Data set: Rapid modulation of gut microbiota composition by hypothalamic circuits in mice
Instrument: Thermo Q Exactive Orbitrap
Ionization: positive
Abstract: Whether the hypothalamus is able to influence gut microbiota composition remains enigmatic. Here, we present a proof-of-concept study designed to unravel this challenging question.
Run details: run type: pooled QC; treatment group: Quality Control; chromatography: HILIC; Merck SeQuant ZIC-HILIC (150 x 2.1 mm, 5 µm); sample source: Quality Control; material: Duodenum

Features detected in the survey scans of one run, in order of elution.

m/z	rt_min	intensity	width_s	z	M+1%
64.0180	12.99	2.6e4	16	-	-
502.4974	12.99	2.4e4	45	-	-
181.0719	12.99	2.4e4	48	-	-
266.1595	13.05	1.6e5	13	-	-
136.0618	13.10	4.9e5	87	1	6
60.0811	13.10	1.6e5	164	-	-
179.1035	13.10	1.4e5	36	-	-
235.0923	13.10	1.2e5	13	-	-
227.9255	13.10	1.1e5	23	-	-
152.0705	13.10	1.1e5	49	-	-
130.1087	13.10	8.3e4	148	-	-
439.2663	13.10	8.0e4	16	-	-
81.0649	13.10	4.6e4	48	-	-
156.0768	13.10	4.5e4	71	-	-
154.0744	13.10	4.4e4	45	-	-
157.1084	13.10	3.2e4	58	-	-
132.0964	13.10	3.0e4	19	-	-
278.8805	13.10	2.9e4	13	-	-
115.0726	13.10	2.7e4	32	-	-
106.0685	13.10	2.7e4	84	-	-
243.8994	13.10	2.7e4	19	-	-
135.0791	13.10	2.3e4	32	-	-
145.0970	13.10	2.2e4	29	-	-
421.2547	13.10	2.1e4	19	-	-
133.0737	13.10	2.1e4	36	-	-
155.0750	13.10	2.0e4	36	-	-
142.9481	13.16	6.2e5	29	-	-
123.0552	13.16	5.4e5	87	1	9
227.1249	13.16	3.9e5	45	1	9
107.9668	13.16	3.3e5	32	-	-
169.0971	13.16	2.9e5	26	1	9
66.0340	13.16	2.3e5	103	-	-
204.0978	13.16	1.7e5	13	-	-
262.9067	13.16	1.4e5	19	-	-
121.0648	13.16	1.3e5	32	-	-
164.9300	13.16	1.2e5	29	-	-
183.9746	13.16	1.0e5	29	-	-
240.9247	13.16	9.2e4	26	-	-
158.9219	13.16	8.2e4	26	-	-
209.9459	13.16	7.9e4	36	-	-
226.0797	13.16	7.8e4	10	-	-
82.0526	13.16	7.5e4	13	-	-
234.9563	13.16	7.2e4	26	-	-
319.1247	13.16	6.3e4	16	-	-
139.0502	13.16	6.3e4	203	-	-
210.9354	13.16	5.9e4	29	-	-
114.0551	13.16	5.6e4	77	-	-
123.9408	13.16	5.5e4	42	-	-
261.9172	13.16	4.2e4	23	-	-
199.9752	13.16	4.1e4	32	-	-
282.1186	13.16	3.9e4	13	-	-
319.1608	13.16	3.5e4	19	-	-
147.9837	13.16	3.3e4	84	-	-
415.1934	13.16	3.0e4	16	-	-
180.9039	13.16	3.0e4	16	-	-
154.9901	13.16	2.9e4	29	-	-
368.2288	13.16	2.8e4	13	-	-
129.0771	13.16	2.3e4	19	-	-
65.0130	13.16	2.3e4	26	-	-
634.5390	13.16	2.3e4	29	-	-
388.3051	13.16	2.2e4	52	-	-
313.8884	13.16	2.1e4	19	-	-
140.1069	13.16	2.1e4	23	-	-
248.1239	13.21	2.6e5	13	-	-
262.1031	13.21	2.7e4	29	-	-
81.0487	13.32	3.5e4	26	-	-
72.0808	13.37	2.7e5	23	-	-
114.0625	13.37	2.0e5	29	-	-
373.2806	13.37	9.7e4	52	-	-
82.0526	13.37	6.5e4	42	-	-
124.1001	13.42	9.5e5	61	-	-
84.0574	13.42	7.1e5	84	1	6
131.0814	13.42	4.1e5	16	-	-
117.0658	13.42	2.4e5	19	-	-
408.6428	13.42	1.9e5	13	-	-
358.0343	13.42	7.6e4	16	-	-
102.0662	13.42	6.3e4	42	-	-
105.1103	13.42	4.6e4	16	-	-
87.0440	13.42	4.5e4	23	-	-
159.1127	13.42	3.6e4	180	-	-
117.0677	13.42	3.3e4	39	-	-
182.1539	13.42	3.0e4	32	-	-
184.0732	13.48	8.9e5	13	-	-
259.1075	13.48	8.6e5	13	-	-
124.9991	13.48	8.0e5	13	-	-
64.5264	13.48	7.0e5	13	-	-
67.0418	13.48	5.2e5	177	1	6
98.9833	13.48	2.0e5	10	-	-
553.1681	13.48	1.9e5	13	-	-
221.0182	13.48	1.4e5	16	-	-
443.5879	13.48	9.7e4	13	-	-
294.2270	13.48	4.6e4	23	-	-
92.0023	13.48	4.3e4	29	-	-
173.1284	13.48	3.8e4	16	-	-
380.3266	13.48	3.1e4	36	-	-
134.0712	13.48	2.9e4	35	-	-
83.0629	13.53	5.3e5	23	-	-
308.0903	13.53	2.6e5	16	-	-
266.1597	13.53	2.1e5	19	-	-
371.1685	13.53	2.0e5	16	-	-
